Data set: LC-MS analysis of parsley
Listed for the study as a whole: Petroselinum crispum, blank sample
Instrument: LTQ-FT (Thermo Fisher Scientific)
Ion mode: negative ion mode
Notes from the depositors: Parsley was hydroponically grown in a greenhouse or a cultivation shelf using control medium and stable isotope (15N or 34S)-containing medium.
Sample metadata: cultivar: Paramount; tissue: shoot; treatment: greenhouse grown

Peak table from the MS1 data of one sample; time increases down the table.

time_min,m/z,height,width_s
13.93,565.1979,1.8e4,8
13.96,947.3074,8.8e4,7
13.96,769.2241,8.0e4,5
13.96,841.2447,7.5e4,7
13.96,815.2668,6.4e4,9
13.96,637.1830,6.4e4,9
13.96,607.1724,3.9e4,18
13.96,985.2864,3.8e4,5
13.96,480.4595,3.5e4,18
13.96,442.0253,2.3e4,14
13.96,480.4642,2.1e4,9
13.96,581.6001,1.9e4,10
13.96,593.1936,1.8e4,5
13.99,943.2766,9.6e4,7
13.99,779.2083,7.4e4,9
13.99,838.1320,6.9e4,7
13.99,739.2137,6.4e4,9
13.99,517.1408,4.8e4,20
13.99,737.2345,4.2e4,9
13.99,473.1512,4.1e4,9
13.99,871.2558,3.4e4,7
13.99,1249.3706,3.4e4,7
13.99,649.1827,3.3e4,9
13.99,522.0875,3.1e4,9
13.99,581.5805,2.0e4,19
13.99,811.2334,1.9e4,9
13.99,810.2444,1.9e4,9
14.02,617.1203,8.2e4,11
14.02,513.1096,5.9e4,9
14.02,912.2757,5.6e4,9
14.02,1014.1636,5.1e4,7
14.02,957.2548,4.7e4,7
14.02,497.1146,4.6e4,9
14.02,675.1619,4.4e4,9
14.02,635.2035,3.6e4,7
14.02,981.2550,3.5e4,9
14.02,1047.2864,2.7e4,7
14.02,777.1923,2.7e4,13
14.02,552.5243,2.4e4,7
14.02,737.1982,2.2e4,9
14.02,779.1709,2.2e4,7
14.04,603.1410,9.2e4,9
14.04,611.1445,8.5e4,11
14.04,482.1081,7.6e4,11
14.04,471.1355,7.0e4,9
14.04,644.1609,5.6e4,7
14.04,261.0731,5.5e4,9
14.04,613.1601,4.8e4,7
14.04,526.2042,4.6e4,19
14.04,950.2542,3.9e4,7
14.04,437.1048,3.5e4,9
14.04,309.0464,3.5e4,10
14.04,613.9030,3.5e4,18
14.04,1381.2344,3.2e4,22
14.04,748.1706,3.0e4,7
14.04,397.0624,3.0e4,7
14.04,926.2546,2.9e4,7
14.04,427.1093,2.6e4,9
14.04,633.1878,2.6e4,11
14.04,1105.0008,2.6e4,29
14.04,552.5153,2.4e4,20
14.04,867.2712,2.2e4,9
14.04,850.0101,2.2e4,17
14.04,734.1915,2.2e4,7
14.04,561.1667,2.2e4,9
14.04,442.0141,2.0e4,18
14.04,568.1562,1.9e4,10
14.04,572.1402,1.8e4,7
14.04,133.0141,1.8e4,13
14.07,736.6788,3.0e4,18
14.07,480.4484,3.0e4,17
14.07,650.0161,2.7e4,12
14.07,648.1920,2.4e4,14
14.11,637.2189,2.2e4,12
14.15,203.0190,2.0e4,7
14.22,645.1879,2.2e4,30
14.22,809.2185,2.2e4,18
14.30,379.0518,3.9e4,18
14.34,707.1877,2.9e4,37
14.38,387.1144,2.0e4,18
14.49,445.0024,8.2e4,25
14.49,649.0290,4.5e4,16
14.49,749.1612,2.6e4,21
14.49,851.2297,2.4e4,23
14.49,374.9971,2.4e4,35
14.49,888.2537,2.3e4,33
14.49,1129.2324,2.0e4,28
14.53,787.1168,6.6e4,23
14.57,889.2081,1.8e4,28
14.61,887.2501,5.2e4,37
14.68,203.0200,7.9e4,14
14.68,717.1126,1.9e4,35
14.72,647.2035,2.3e4,50
14.76,476.1336,1.8e4,58
14.84,445.1198,4.3e4,26
14.84,487.1305,2.0e4,24
14.88,685.1826,3.3e4,48
14.92,533.1723,2.6e4,31
15.00,515.1253,3.6e4,27
15.00,661.1826,2.3e4,53
15.08,387.1144,2.4e4,52
15.25,1105.2323,2.1e4,47
15.30,191.0194,5.6e4,20
15.30,877.2083,2.6e4,47
15.30,875.2500,2.5e4,57
15.33,763.1173,8.2e4,52
15.33,695.1877,3.8e4,52
15.33,781.1891,2.6e4,64
15.38,191.0197,6.1e4,32
15.38,439.0763,3.9e4,80
15.38,669.0587,1.8e4,54
15.42,191.0199,6.3e4,32
15.49,650.9848,2.7e4,50
15.49,628.9924,2.2e4,40
15.49,383.0468,2.0e4,37
15.53,613.0291,3.4e4,40
15.91,191.0200,4.8e4,38
16.03,387.1143,3.5e4,50
16.08,341.1090,2.6e4,67
16.84,475.1300,8.8e4,82
17.64,387.1143,2.2e4,34
18.25,470.1513,1.7e4,81
18.80,517.1406,2.1e4,87
20.25,549.1666,7.8e4,16
20.25,503.1613,5.1e4,19
20.30,643.1719,3.8e4,41
20.45,297.1192,5.5e4,15
20.50,603.1774,5.6e4,17
20.50,343.1247,4.1e4,17
20.54,563.1828,3.3e4,9
20.54,519.1567,3.1e4,9
20.57,912.2765,6.6e4,6
20.57,644.1613,6.2e4,6
20.57,346.0559,3.2e4,8
20.57,261.0732,2.8e4,8
20.57,653.1393,2.7e4,6
20.60,662.1012,7.0e4,8
20.60,431.1771,3.9e4,8
20.60,737.2345,3.0e4,8
20.60,926.2561,3.0e4,6
20.60,604.2031,3.0e4,8
20.60,441.0887,2.5e4,8
20.60,475.1668,2.1e4,11
20.60,748.1715,1.7e4,8
20.77,203.0195,1.9e4,15
20.77,203.0199,1.8e4,10
20.89,191.0193,2.8e4,22
20.89,191.0200,2.5e4,22
20.94,421.0023,3.3e4,20
21.19,295.1035,2.6e4,24
23.26,611.1436,8.9e4,32
24.64,661.1822,3.2e4,66
25.58,473.1332,3.4e4,11
25.62,645.1881,5.4e4,39
25.62,359.0985,1.7e4,13
25.80,479.0911,2.1e4,63
25.97,297.1192,1.9e4,18
26.02,387.0933,4.4e4,16
26.10,339.1297,5.8e4,13
26.10,385.1352,5.3e4,13
26.27,439.1457,1.9e4,18
26.32,421.1351,3.3e4,24
26.40,537.1160,2.8e4,82
26.54,393.1766,2.5e4,16
26.71,357.1403,2.5e4,10
26.84,457.1563,1.9e4,13
26.93,389.1089,4.8e4,13
26.93,541.2136,2.9e4,23
26.97,397.1352,2.5e4,16
26.97,393.1767,1.8e4,13
26.97,363.1661,1.8e4,13
27.01,309.1192,3.9e4,43
27.01,479.0911,3.9e4,15
27.14,591.2140,2.1e4,35
27.22,671.2402,2.8e4,12
27.26,421.1352,6.4e4,15
27.26,375.1297,2.5e4,15
27.30,477.1249,5.1e4,12
27.30,410.1750,2.7e4,32
27.34,429.1613,1.9e4,23
27.38,350.1458,1.8e4,35
27.47,659.2763,4.3e4,43
27.47,591.2141,2.8e4,10
27.47,691.2659,2.1e4,15
27.51,429.1072,1.7e4,30
27.55,397.1352,2.9e4,12
27.63,511.2034,2.4e4,12
27.80,507.1722,2.7e4,12
27.80,350.1459,2.0e4,12
27.80,553.1777,1.9e4,12
27.84,681.1734,5.6e4,17
27.84,348.0760,3.5e4,20
27.84,237.0442,2.8e4,17
27.84,712.2489,2.1e4,22
27.84,792.2044,1.9e4,17
27.88,887.2509,5.0e4,17
27.92,807.2952,6.1e4,22
27.92,395.1560,5.5e4,19
27.92,839.2844,4.1e4,14
27.96,429.1073,1.9e4,12
